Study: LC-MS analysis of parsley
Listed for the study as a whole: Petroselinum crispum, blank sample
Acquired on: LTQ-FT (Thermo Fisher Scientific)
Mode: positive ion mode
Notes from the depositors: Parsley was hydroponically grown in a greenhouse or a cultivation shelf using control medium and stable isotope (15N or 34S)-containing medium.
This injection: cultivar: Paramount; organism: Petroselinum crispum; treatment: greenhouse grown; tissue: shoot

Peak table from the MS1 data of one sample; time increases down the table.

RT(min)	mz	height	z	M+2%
47.16	480.4340	3.5e4	-	-
47.19	643.3313	4.2e4	1	-
47.19	523.3484	3.1e4	1	-
47.22	548.3469	5.7e4	1	-
47.22	542.2480	3.3e4	-	-
47.22	526.1648	3.2e4	-	-
47.22	581.5477	2.9e4	-	-
47.25	520.3271	5.6e4	-	-
47.25	480.4184	3.9e4	-	-
47.25	503.2887	3.3e4	-	-
47.25	669.1673	2.9e4	1	-
47.25	485.2682	2.9e4	-	-
47.28	498.2552	6.4e4	1	-
47.28	581.5769	4.8e4	-	-
47.28	525.2709	4.8e4	1	-
47.28	339.0924	4.6e4	-	-
47.31	510.2550	1.0e5	1	-
47.31	581.5836	4.3e4	-	-
47.31	635.2721	3.9e4	1	-
47.34	535.1088	1.2e5	1	-
47.34	523.3157	3.0e4	-	-
47.37	613.8689	3.4e4	-	-
47.37	783.1995	3.1e4	1	-
47.39	1245.3164	7.9e4	1	35
47.39	1051.2588	3.4e4	1	-
47.43	492.2445	4.2e4	1	-
47.43	526.1930	3.9e4	-	-
47.46	477.1396	3.0e4	1	-
47.50	581.5924	4.8e4	-	-
47.50	476.2494	4.4e4	1	-
47.50	1215.3069	4.2e4	-	-
47.50	736.6777	3.0e4	-	-
47.54	436.2179	4.7e4	-	-
47.54	663.2668	4.0e4	1	-
47.54	183.0862	3.6e4	-	-
47.57	649.9805	3.2e4	-	-
47.57	372.2593	2.8e4	-	-
47.60	479.1187	8.5e4	1	-
47.60	526.1663	2.8e4	-	-
47.63	593.2809	4.8e4	1	-
